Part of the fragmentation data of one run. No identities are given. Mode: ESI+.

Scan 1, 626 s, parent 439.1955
[121.062,55.9]
[123.043,100.0]
[177.089,26.7]
[179.070,35.3]
[179.108,30.4]
[181.082,26.5]
[193.085,48.1]
[193.121,23.8]
[197.078,23.1]
[209.078,34.6]
[219.101,23.8]
[235.132,23.8]
[237.109,26.9]
[251.125,52.6]
[253.109,22.9]
[263.123,22.7]
[267.119,37.1]
[279.120,22.9]
[295.149,22.0]
[379.175,32.3]
[437.216,60.7]
[439.195,28.3]

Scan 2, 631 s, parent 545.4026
[123.041,3.4]
[137.056,1.8]
[165.052,2.8]
[181.084,1.7]
[183.064,1.6]
[197.079,1.7]
[207.100,1.4]
[209.081,1.5]
[211.090,1.6]
[265.110,1.3]
[267.124,1.2]
[323.145,1.3]
[325.163,2.3]
[351.215,1.7]
[543.301,1.5]
[543.381,2.0]
[543.435,2.5]
[545.403,100.0]

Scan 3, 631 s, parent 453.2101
[121.062,81.9]
[123.041,94.0]
[137.056,45.1]
[177.088,44.5]
[179.065,34.8]
[179.102,38.5]
[181.083,47.5]
[193.086,33.4]
[195.098,42.5]
[207.101,52.8]
[209.080,100.0]
[223.097,59.5]
[237.108,94.0]
[251.126,58.9]
[263.128,32.4]
[295.155,34.8]
[325.160,57.5]
[335.173,33.4]
[391.165,41.1]
[393.232,32.1]
[451.233,75.9]
[453.205,73.9]

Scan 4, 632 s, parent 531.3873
[123.041,2.0]
[137.057,1.8]
[197.076,1.8]
[237.111,1.1]
[253.142,1.1]
[265.104,1.1]
[281.142,1.1]
[307.154,1.2]
[311.150,1.2]
[529.303,1.4]
[529.375,2.3]
[529.458,31.8]
[531.387,100.0]

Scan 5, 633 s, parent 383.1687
[121.062,33.1]
[123.042,100.0]
[137.057,24.8]
[149.065,23.4]
[164.079,28.9]
[165.052,24.8]
[179.067,36.7]
[179.106,35.3]
[181.083,44.7]
[183.068,31.1]
[193.085,27.5]
[195.100,30.5]
[209.077,87.2]
[223.094,35.5]
[237.109,48.5]
[253.110,28.5]
[255.119,52.3]
[293.177,28.1]
[295.148,40.3]
[381.154,26.1]
[381.193,35.3]
[383.166,30.3]

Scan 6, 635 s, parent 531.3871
[121.063,1.2]
[123.043,3.3]
[137.061,1.2]
[169.050,0.8]
[177.093,1.0]
[179.068,0.9]
[192.075,0.8]
[193.082,0.8]
[195.102,0.8]
[197.080,2.1]
[209.081,0.9]
[211.092,0.9]
[255.122,0.9]
[256.125,0.7]
[267.120,1.1]
[349.182,1.3]
[475.235,0.9]
[529.258,0.9]
[529.299,1.1]
[529.377,2.4]
[529.458,16.0]
[531.388,100.0]

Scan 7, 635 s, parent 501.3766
[121.063,1.6]
[123.042,3.7]
[123.079,1.6]
[124.048,2.7]
[132.988,1.7]
[165.050,1.9]
[179.106,1.8]
[181.086,6.3]
[193.084,3.2]
[195.101,4.4]
[197.082,2.3]
[209.078,2.8]
[209.113,1.5]
[237.112,2.0]
[251.180,1.6]
[255.124,1.7]
[295.150,1.7]
[305.165,2.0]
[311.147,1.7]
[499.262,1.8]
[499.366,1.6]
[501.376,100.0]

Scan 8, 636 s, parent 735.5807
[735.580,100.0]

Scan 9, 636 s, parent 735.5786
[735.578,100.0]

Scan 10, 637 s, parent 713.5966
[147.117,3.3]
[313.253,4.8]
[383.342,4.5]
[384.326,92.9]
[385.329,27.2]
[386.334,4.3]
[401.353,100.0]
[402.356,26.2]
[403.361,6.0]
[713.598,12.9]

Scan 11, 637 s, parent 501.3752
[123.042,2.8]
[137.057,1.9]
[138.058,1.6]
[179.106,2.1]
[181.085,3.0]
[193.085,1.4]
[197.079,1.9]
[209.075,1.5]
[235.134,1.9]
[237.106,2.4]
[237.150,1.3]
[251.086,1.1]
[255.118,1.5]
[279.158,1.1]
[295.115,1.3]
[305.160,1.7]
[309.165,1.5]
[311.172,1.1]
[369.186,1.2]
[499.243,1.4]
[499.344,1.4]
[501.377,100.0]

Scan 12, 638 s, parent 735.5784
[735.579,100.0]

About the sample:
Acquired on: maXis
Run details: material: synthetic N-acyl amide mixture from C22:5 fatty acid; method: LC-MS/MS positive mode, maXis Q-ToF; run type: standard
Data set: Synthetic mixtures of acyl amides
Keywords: acyl amides, lipid
